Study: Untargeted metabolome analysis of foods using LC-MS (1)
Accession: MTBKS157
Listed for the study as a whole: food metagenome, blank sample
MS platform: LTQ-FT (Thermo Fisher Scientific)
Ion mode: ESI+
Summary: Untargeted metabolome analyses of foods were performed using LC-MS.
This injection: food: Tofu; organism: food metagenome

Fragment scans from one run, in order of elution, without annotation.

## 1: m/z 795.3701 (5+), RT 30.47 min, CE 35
Ion m/z	Relative
721.655	121
731.234	192
765.508	511
769.292	134
771.971	135
781.394	135
827.009	266
841.176	95
866.179	101
911.394	123
915.850	142
920.487	82
921.360	97
952.312	159
955.028	137
956.519	187
961.098	477
1886.578	249
1891.856	249
1907.100	148
1913.464	117
1919.424	470
1920.907	202
1936.065	86
1937.492	539
1946.299	84
1980.233	112
1983.529	999

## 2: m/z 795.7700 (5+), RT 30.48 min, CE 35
Ion m/z	Relative
649.915	63
729.487	82
731.492	191
732.954	91
760.121	66
761.979	63
765.631	516
769.122	101
772.123	199
783.431	83
785.035	88
820.239	91
827.151	542
841.542	105
866.573	247
881.048	97
895.333	118
915.957	300
920.664	362
930.709	71
950.836	57
955.193	242
956.806	259
961.282	999
1877.574	87
1989.766	341
1993.668	98
1998.681	106

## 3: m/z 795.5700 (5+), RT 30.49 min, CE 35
Ion m/z	Relative
669.311	83
729.369	87
731.367	120
732.948	136
756.526	83
760.175	84
761.892	129
765.551	770
769.041	153
772.053	321
783.004	72
784.791	80
820.458	74
827.049	489
841.268	133
866.567	267
915.950	293
920.453	547
930.278	90
952.216	145
955.337	195
956.619	302
961.162	999
1048.292	72
1820.219	121
1982.112	346
1989.468	198
1990.081	71

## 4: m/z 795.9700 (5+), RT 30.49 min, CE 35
Ion m/z	Relative
650.015	69
669.310	70
702.682	84
731.517	137
732.858	59
756.561	55
760.156	179
762.202	93
765.642	667
772.174	227
783.168	131
785.064	151
820.380	121
827.222	445
841.471	96
862.407	57
866.725	204
880.978	59
895.236	114
916.020	318
920.611	419
930.553	87
952.521	91
955.391	365
956.804	276
961.387	999
1917.722	227
1978.149	78

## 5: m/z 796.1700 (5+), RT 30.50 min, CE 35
Ion m/z	Relative
669.371	70
702.663	78
731.608	131
733.129	174
760.119	119
762.133	80
765.769	678
769.398	67
772.323	346
783.314	104
786.583	61
827.300	532
841.569	181
862.216	71
866.797	375
881.084	172
895.268	167
916.023	253
920.666	624
930.634	89
955.432	406
956.776	316
961.317	999
1905.064	170
1973.802	79
1975.180	61
1986.293	104
1991.171	175

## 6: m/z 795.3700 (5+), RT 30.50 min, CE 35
Ion m/z	Relative
721.751	115
731.301	213
732.920	283
759.965	137
761.880	260
765.390	683
769.007	89
772.148	363
827.021	515
841.324	101
862.006	138
866.544	318
880.810	150
890.549	101
915.852	445
920.289	584
955.154	217
956.509	367
961.045	999
1881.860	99
1904.933	91
1957.335	308
1963.292	862
1965.151	96
1978.339	234
1982.646	320
1983.427	938
1999.046	91

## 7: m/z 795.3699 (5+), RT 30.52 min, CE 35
Ion m/z	Relative
669.335	130
731.474	179
756.952	86
760.117	123
762.231	125
765.692	784
772.286	340
783.406	127
785.128	148
786.610	105
820.236	83
827.293	638
841.573	111
866.150	106
866.862	165
881.051	145
895.264	169
911.655	84
916.082	254
920.582	483
930.535	88
955.364	407
956.824	360
961.360	999
1976.006	82
1978.145	103
1987.650	104
1996.745	97

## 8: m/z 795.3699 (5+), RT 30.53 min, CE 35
Ion m/z	Relative
649.844	87
731.371	111
731.976	115
733.147	121
760.414	136
762.463	90
765.740	999
772.262	369
781.695	71
783.198	110
785.275	95
827.059	232
827.751	163
841.612	157
866.786	236
895.607	75
916.167	222
920.773	478
930.721	96
952.445	76
955.512	374
956.904	334
960.913	87
961.514	928
1975.638	146
1989.991	120
1994.324	323
1995.926	163

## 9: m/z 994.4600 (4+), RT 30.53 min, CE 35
Ion m/z	Relative
866.272	647
911.693	267
916.067	980
920.542	405
950.520	281
952.525	366
954.389	254
957.002	626
961.545	275
974.765	971
975.480	694
981.460	260
1029.177	534
1102.579	936
1140.509	345
1146.753	325
1227.102	263
1859.263	748
1897.065	588
1917.476	270
1953.007	619
1967.426	341
1973.868	472
1976.562	302
1978.156	379
1987.239	236
1991.101	298
1999.849	999

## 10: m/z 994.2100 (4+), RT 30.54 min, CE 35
Ion m/z	Relative
866.239	757
916.070	921
920.546	249
936.571	232
950.870	252
952.201	297
954.226	331
961.498	439
968.933	239
974.705	665
975.380	300
981.190	639
1029.266	602
1048.429	388
1093.111	222
1098.225	193
1102.334	470
1103.321	263
1141.010	999
1146.946	270
1155.429	204
1226.956	293
1914.082	280
1963.580	231
1968.903	647
1971.918	236
1984.615	296
1985.486	354

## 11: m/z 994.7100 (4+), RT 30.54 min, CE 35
Ion m/z	Relative
866.166	221
920.285	125
950.299	109
957.313	181
961.718	153
975.284	216
981.006	134
1048.388	113
1102.741	359
1193.308	141
1871.476	126
1878.554	304
1892.402	122
1918.956	237
1926.859	254
1933.329	387
1935.024	242
1939.515	152
1952.911	197
1954.196	132
1955.517	611
1962.639	132
1970.592	117
1974.424	110
1977.536	221
1988.528	198
1993.593	268
1998.145	999

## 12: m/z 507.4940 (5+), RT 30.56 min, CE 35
Ion m/z	Relative
186.093	27
214.011	51
497.411	29
531.088	21
551.999	24
556.097	47
571.809	28
576.216	64
580.619	203
581.264	999
585.856	22
593.878	37
596.481	55
598.128	26
600.853	252
604.090	21
605.273	557
606.884	26
608.545	93
702.443	24
707.820	79
734.882	21
735.508	243
1960.741	52
1961.655	37
1967.812	29
1981.562	103
1995.106	30

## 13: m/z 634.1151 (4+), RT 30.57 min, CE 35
Ion m/z	Relative
605.259	61
621.355	60
625.587	34
702.107	42
706.088	75
707.804	221
735.310	128
735.923	58
740.611	54
768.821	49
773.557	71
774.426	999
775.075	274
800.829	52
806.530	247
807.353	43
1930.884	32
1938.248	56
1942.362	45
1944.422	56
1949.344	33
1966.965	87
1971.668	83
1973.642	32
1984.773	71
1991.870	94
1995.233	210
1998.842	72

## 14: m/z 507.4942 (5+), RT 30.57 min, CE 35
Ion m/z	Relative
214.161	43
484.480	41
495.144	48
495.775	44
576.168	50
577.104	69
580.864	999
581.483	640
596.733	119
600.862	272
605.129	452
608.524	49
668.812	62
707.716	77
735.420	481
1914.004	175
1928.079	712
1949.653	146
1956.530	120
1961.750	45
1967.136	41
1970.259	60
1976.773	236
1981.496	94
1989.422	46
1995.478	49
1996.330	61
1999.543	61

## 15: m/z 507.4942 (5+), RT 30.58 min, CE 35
Ion m/z	Relative
214.058	34
464.656	29
484.540	25
531.011	22
551.729	35
576.244	42
576.990	26
580.592	164
581.301	999
596.623	82
598.049	23
600.799	212
603.780	25
605.295	574
606.406	28
608.326	63
609.911	21
707.843	61
735.466	260
736.381	22
1925.560	27
1956.967	28
1958.555	45
1963.729	22
1972.107	38
1981.800	45
1983.920	67
1987.993	77

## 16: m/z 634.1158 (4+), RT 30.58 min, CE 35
Ion m/z	Relative
556.485	72
593.159	41
600.830	46
605.054	87
621.488	42
707.837	172
735.443	118
741.017	90
768.571	55
773.498	104
774.502	999
800.638	109
806.569	422
807.436	39
811.080	60
1856.709	42
1909.624	41
1918.182	88
1948.812	111
1949.485	54
1958.659	50
1969.636	46
1978.588	50
1981.878	62
1988.109	47
1991.960	44
1994.936	59
1998.485	341

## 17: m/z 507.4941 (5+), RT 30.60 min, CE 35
Ion m/z	Relative
186.051	22
213.990	25
530.945	20
552.030	20
576.311	57
581.125	999
596.720	46
600.927	183
605.231	387
606.225	33
608.617	55
702.467	22
707.964	26
735.517	240
773.297	21
1829.940	55
1864.872	31
1911.004	23
1970.557	67
1971.980	43
1973.109	40
1976.858	42
1979.382	48
1985.850	29
1989.411	32

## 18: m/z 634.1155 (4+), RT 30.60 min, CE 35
Ion m/z	Relative
556.604	29
580.531	30
600.748	25
605.034	40
621.340	22
625.651	37
702.129	32
707.814	122
735.423	114
740.644	41
741.341	24
767.811	25
768.770	62
773.527	64
774.553	999
800.749	80
806.579	281
810.868	49
1885.031	33
1993.490	31

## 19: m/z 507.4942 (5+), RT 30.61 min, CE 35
Ion m/z	Relative
186.046	23
475.055	23
551.826	42
571.926	27
576.291	75
581.069	999
582.158	52
596.477	64
600.792	228
605.177	475
605.987	29
608.316	91
668.538	27
707.778	78
735.480	254
773.357	21
1868.248	31
1944.874	22
1958.429	26
1965.521	28
1974.108	22
1983.154	71

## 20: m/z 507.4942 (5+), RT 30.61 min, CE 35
Ion m/z	Relative
186.084	30
214.123	23
551.987	24
556.217	22
576.659	73
580.581	99
581.277	999
582.653	32
596.760	65
598.425	27
600.939	255
603.964	21
605.335	519
608.438	86
707.670	51
735.577	240
1912.164	31
1930.910	47
1983.261	53
1983.932	70
1986.750	23

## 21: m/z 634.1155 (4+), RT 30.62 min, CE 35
Ion m/z	Relative
556.726	37
580.471	40
600.754	53
605.243	61
702.223	30
706.261	23
707.826	111
735.549	113
740.825	57
767.943	53
768.774	36
773.557	96
774.464	999
800.727	74
806.512	255
810.939	50
1972.189	21

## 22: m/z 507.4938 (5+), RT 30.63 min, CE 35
Ion m/z	Relative
186.125	30
214.053	50
495.408	28
498.597	25
551.889	22
575.808	53
576.650	68
580.343	103
581.246	999
596.713	155
598.053	36
600.918	285
605.295	485
608.575	91
663.761	20
702.585	28
707.649	32
735.568	306
768.008	20
772.115	24
1926.319	81
1939.146	130
1971.024	46
1973.666	24
1975.087	42
1982.026	21
1983.849	46
1992.138	171

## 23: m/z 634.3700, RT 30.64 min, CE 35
Ion m/z	Relative
186.149	139
213.942	229
396.137	81
492.586	89
556.861	911
571.692	139
576.435	529
580.315	152
581.163	329
592.149	98
593.259	295
596.755	283
598.131	420
600.764	865
601.380	503
605.124	999
605.895	262
606.969	128
608.703	193
610.141	99
614.606	269
615.460	299
619.695	149
620.732	77
621.614	464
622.501	101
625.551	413
626.225	80

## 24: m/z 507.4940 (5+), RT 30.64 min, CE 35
Ion m/z	Relative
186.081	34
214.010	33
497.310	60
498.816	35
576.343	48
580.614	152
581.305	999
593.736	29
596.869	32
600.833	209
604.111	29
605.248	437
606.283	40
608.460	39
702.037	32
707.727	43
735.472	207
736.440	27
1915.531	31
1940.359	38
1950.016	72
1960.025	73
1965.996	67
1973.684	257
1976.000	200
1986.965	46
1989.914	598
1998.947	55

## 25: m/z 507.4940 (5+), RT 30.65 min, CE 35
Ion m/z	Relative
186.155	30
214.060	33
484.291	26
551.828	32
555.974	30
576.086	52
580.633	279
581.234	999
582.267	46
583.364	23
596.491	84
598.184	55
600.850	274
604.662	29
605.300	584
608.420	76
702.169	50
707.696	48
735.440	360
773.561	26
1779.008	34
1947.500	46
1948.588	95
1955.016	27
1972.720	148
1973.661	69
1978.684	125
1998.857	39

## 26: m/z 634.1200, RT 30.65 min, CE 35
Ion m/z	Relative
186.179	81
213.989	176
395.793	70
547.373	143
551.491	68
556.468	573
557.200	75
562.535	181
571.896	86
573.548	72
576.491	100
580.772	202
581.504	70
591.553	123
592.962	252
597.398	112
598.756	120
600.734	999
601.704	138
605.240	791
605.957	181
608.725	126
615.358	120
621.588	226
622.269	154
623.361	102
625.305	193
626.190	114

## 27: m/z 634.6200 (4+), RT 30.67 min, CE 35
Ion m/z	Relative
556.358	28
556.967	41
580.383	27
600.891	74
605.351	122
621.334	32
625.961	27
702.637	52
706.215	33
707.978	221
735.389	177
740.779	62
767.732	42
768.546	131
773.589	116
774.359	999
774.987	657
800.730	115
806.596	335
807.492	73
810.678	45
1102.341	39
1882.549	31
1922.170	47
1934.936	35
1947.006	85
1948.503	29
1981.923	38

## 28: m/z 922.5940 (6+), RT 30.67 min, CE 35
Ion m/z	Relative
832.034	195
837.220	102
856.694	211
866.291	122
867.617	144
870.995	319
873.996	166
883.480	180
886.607	459
889.422	999
897.071	638
898.239	185
900.908	225
941.322	153
944.896	104
973.742	217
1002.169	112
1005.297	114
1044.903	133
1048.428	182
1063.767	90
1067.281	106
1858.728	149
1872.185	97
1912.129	92
1953.065	312
1975.815	232
1996.722	529

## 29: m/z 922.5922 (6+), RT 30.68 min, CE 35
Ion m/z	Relative
831.705	326
856.829	160
863.814	220
870.955	485
873.846	194
886.024	176
886.688	519
889.307	999
893.690	161
896.803	375
897.858	405
901.161	166
968.495	166
973.569	165
1007.957	148
1037.037	162
1044.912	341
1048.190	176
1067.240	218
1939.058	608
1946.500	320
1955.402	521
1979.316	629
1980.999	218
1985.294	177
1988.184	623
1992.604	214
1994.947	479

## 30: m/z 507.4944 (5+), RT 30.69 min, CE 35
Ion m/z	Relative
214.081	24
497.284	26
498.742	25
576.083	49
576.789	41
580.637	118
581.296	999
583.167	27
590.129	25
596.521	32
597.185	31
600.525	77
601.150	133
604.099	23
605.261	450
608.440	89
735.612	209
1936.749	25
1959.285	24
1965.301	20
1974.412	34
1981.757	54
1989.922	53
1998.729	31

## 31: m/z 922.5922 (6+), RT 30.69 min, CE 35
Ion m/z	Relative
831.767	126
837.457	132
853.385	107
856.743	142
864.393	140
870.835	398
873.762	149
883.568	329
886.455	682
888.852	116
889.589	999
893.472	125
897.044	566
898.069	202
900.606	152
941.339	114
973.737	134
1008.381	95
1044.845	154
1047.653	107
1048.475	107
1063.553	105
1146.609	90
1923.213	92
1953.512	323
1962.075	143
1970.537	109
1986.546	135

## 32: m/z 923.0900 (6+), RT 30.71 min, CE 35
Ion m/z	Relative
791.668	88
831.850	110
833.647	80
856.749	116
864.429	109
867.726	119
870.864	317
873.877	140
883.427	212
886.397	442
887.057	139
889.407	999
897.059	386
897.997	245
900.730	230
941.241	78
968.075	78
973.678	129
985.253	84
1005.322	124
1008.043	93
1044.828	150
1047.868	105
1052.408	99
1063.314	144
1067.113	228
1966.666	75
1993.447	90

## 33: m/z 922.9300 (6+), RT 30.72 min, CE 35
Ion m/z	Relative
791.699	92
837.304	119
840.278	70
856.637	118
863.734	85
864.387	95
867.419	105
870.788	172
871.673	68
873.536	77
883.323	229
886.523	364
889.329	999
890.329	128
893.631	90
896.949	271
897.972	268
900.944	250
964.708	74
968.104	138
1005.191	178
1044.907	95
1048.373	90
1875.075	257
1984.187	343
1985.194	81
1992.156	110
1997.769	220

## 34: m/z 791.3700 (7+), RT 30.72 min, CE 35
Ion m/z	Relative
759.881	24
762.458	124
867.107	28
886.438	140
889.350	999
890.283	24
901.060	22
940.051	75
1980.093	41

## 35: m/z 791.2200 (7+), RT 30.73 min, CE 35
Ion m/z	Relative
762.517	97
863.971	21
867.320	55
886.419	138
889.328	999
890.269	44
939.945	59
1898.517	53
1924.342	63
1934.815	54
1952.509	58
1961.145	27
1966.183	82
1968.606	126
1978.335	59

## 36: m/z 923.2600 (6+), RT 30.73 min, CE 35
Ion m/z	Relative
832.155	258
840.038	399
864.437	396
867.101	219
874.198	160
883.698	298
888.694	226
889.505	930
897.110	499
968.063	279
973.953	160
1828.264	217
1864.193	181
1897.789	165
1902.347	279
1917.363	344
1949.749	393
1956.014	184
1957.022	286
1962.911	233
1975.365	198
1976.228	225
1977.559	839
1978.205	418
1985.948	711
1991.015	177
1992.788	999
1995.356	861

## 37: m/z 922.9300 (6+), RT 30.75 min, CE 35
Ion m/z	Relative
831.797	140
856.646	199
862.659	81
863.686	100
868.005	136
870.769	386
873.821	115
880.481	104
883.393	323
886.462	699
889.342	999
890.196	117
893.566	141
894.812	123
896.765	336
897.497	448
898.409	79
900.852	300
941.242	113
968.149	160
973.579	169
1001.800	110
1028.196	87
1048.263	136
1052.129	134
1067.033	130
1121.008	106
1146.651	101

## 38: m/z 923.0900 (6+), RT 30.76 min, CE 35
Ion m/z	Relative
831.687	128
856.649	219
866.404	83
867.610	129
870.870	264
873.909	164
880.400	105
883.415	167
886.484	558
889.346	999
893.540	135
895.157	97
896.726	307
897.686	356
901.325	135
941.180	138
973.610	136
1040.937	125
1051.927	137
1066.788	104
1944.285	425
1946.295	196
1975.703	93
1981.463	81
1990.464	151
1992.198	229
1994.233	123
1999.165	278

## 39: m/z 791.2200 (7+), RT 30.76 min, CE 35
Ion m/z	Relative
760.011	71
762.509	180
863.428	21
864.391	25
870.936	34
886.447	160
889.309	999
890.349	49
891.278	23
940.237	46
1851.667	20
1912.506	47
1921.745	23
1927.576	24
1932.585	44
1939.532	23
1952.432	23
1959.726	27
1966.474	41
1981.648	31
1986.853	46
1999.724	34

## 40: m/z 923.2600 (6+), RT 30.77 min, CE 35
Ion m/z	Relative
831.955	170
837.230	102
856.724	226
864.661	93
867.731	143
870.962	188
873.937	253
883.495	370
886.484	637
889.388	999
893.358	153
896.584	231
897.337	308
898.152	214
900.826	160
941.030	98
973.740	100
985.213	118
1004.732	107
1013.533	119
1041.343	93
1048.716	123
1067.091	242
1923.598	155
1939.710	165
1957.264	129
1976.830	93
1982.795	167

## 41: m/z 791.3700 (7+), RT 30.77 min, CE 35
Ion m/z	Relative
760.052	26
762.455	110
886.387	158
889.368	999
891.231	32
940.144	54
1896.391	58
1962.473	61
1981.179	27
1982.617	66
1983.220	22

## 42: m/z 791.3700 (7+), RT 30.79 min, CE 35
Ion m/z	Relative
762.463	169
883.562	30
886.469	123
889.409	999
940.295	72
1906.945	23
1947.263	23
1955.279	42
1971.786	27
1976.088	41
1986.377	41
1992.893	23
1993.531	26
1995.870	21

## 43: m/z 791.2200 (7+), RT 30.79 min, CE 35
Ion m/z	Relative
759.993	24
762.405	103
864.381	32
867.401	33
886.435	228
889.306	999
890.151	65
891.180	23
901.049	24
940.143	91
1886.558	37
1936.626	24
1940.643	21
1950.412	66
1969.876	54
1986.133	24
1995.207	112
1997.474	50

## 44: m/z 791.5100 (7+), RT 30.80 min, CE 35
Ion m/z	Relative
760.017	42
762.377	121
857.190	28
863.881	45
886.640	146
887.526	37
889.385	999
890.067	40
940.151	63
1799.778	31
1864.351	42
1900.056	96
1913.789	61
1916.972	46
1918.673	50
1934.555	30
1942.514	125
1945.716	31
1948.500	97
1958.426	51
1965.950	30
1973.194	49
1974.334	40
1985.214	51
1985.913	28
1988.480	72
1992.693	45
1996.041	97

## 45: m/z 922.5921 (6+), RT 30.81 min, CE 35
Ion m/z	Relative
837.038	212
856.752	351
869.203	139
870.688	264
873.941	130
883.481	335
886.347	652
889.215	866
893.166	130
893.827	120
896.355	223
897.055	410
897.922	350
941.164	260
984.905	203
1052.016	141
1067.170	170
1140.739	124
1146.759	171
1923.967	270
1929.053	130
1945.953	343
1948.165	137
1963.512	999
1964.894	137
1966.119	116
1967.786	391
1986.926	136

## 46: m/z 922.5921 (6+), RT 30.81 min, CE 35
Ion m/z	Relative
832.223	144
856.825	214
863.677	125
864.573	188
870.746	246
873.927	199
883.383	172
886.362	365
887.030	128
889.387	999
890.255	128
893.483	102
895.144	97
897.141	430
898.203	323
901.160	212
941.135	131
968.253	116
973.931	248
984.828	134
1039.543	96
1044.712	119
1048.591	100
1063.602	98
1067.007	156
1146.640	110
1961.677	258
1998.074	266

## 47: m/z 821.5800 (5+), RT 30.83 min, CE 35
Ion m/z	Relative
755.719	44
782.263	45
787.936	247
791.873	84
800.092	84
809.198	51
811.086	79
854.984	52
859.441	44
869.239	70
894.574	112
930.503	464
943.960	74
948.388	188
955.205	178
955.959	52
989.040	145
1887.991	45
1891.553	453
1926.743	57
1959.008	159
1959.933	76
1962.027	73
1966.326	303
1991.146	55
1991.938	339
1993.998	352
1996.780	999

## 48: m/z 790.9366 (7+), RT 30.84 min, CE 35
Ion m/z	Relative
762.523	193
772.381	24
863.950	20
886.523	182
889.443	999
895.573	26
939.956	55
940.621	32
1868.409	23
1927.382	28
1936.506	24
1973.628	53
1977.431	95
1984.215	29
1990.198	32
1995.597	22

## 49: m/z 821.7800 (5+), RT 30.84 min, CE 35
Ion m/z	Relative
759.020	102
784.462	114
787.947	228
800.038	117
810.695	198
855.058	129
869.216	60
894.622	84
908.819	82
926.110	124
930.626	999
943.834	223
948.438	292
955.488	375
980.396	60
984.764	83
989.083	305
993.469	140
1932.781	110
1937.973	84
1959.931	189
1968.197	105
1972.661	127
1982.387	248
1989.366	69
1995.618	107
1997.399	59
1999.381	264

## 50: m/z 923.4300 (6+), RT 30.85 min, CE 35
Ion m/z	Relative
811.354	247
831.969	326
837.432	198
856.806	610
863.557	276
871.062	637
874.127	275
883.992	218
886.341	869
889.273	999
889.981	224
893.058	231
893.789	171
895.183	285
897.172	754
898.037	280
900.990	353
941.185	486
973.906	328
1002.127	260
1008.247	231
1042.505	222
1044.917	201
1048.663	266
1063.973	184
1140.699	187
1956.575	179
1989.656	481

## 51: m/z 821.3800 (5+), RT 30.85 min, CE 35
Ion m/z	Relative
755.207	305
787.829	471
791.413	197
800.055	195
807.716	171
854.737	247
893.654	155
894.536	177
923.002	370
930.509	999
943.760	346
948.368	200
955.281	176
978.328	177
980.158	151
984.537	500
989.198	585
1798.089	261
1893.420	422
1908.266	424
1939.499	577
1955.399	155
1956.938	634
1973.268	179
1984.153	270
1988.009	699
1990.680	261
1997.746	248
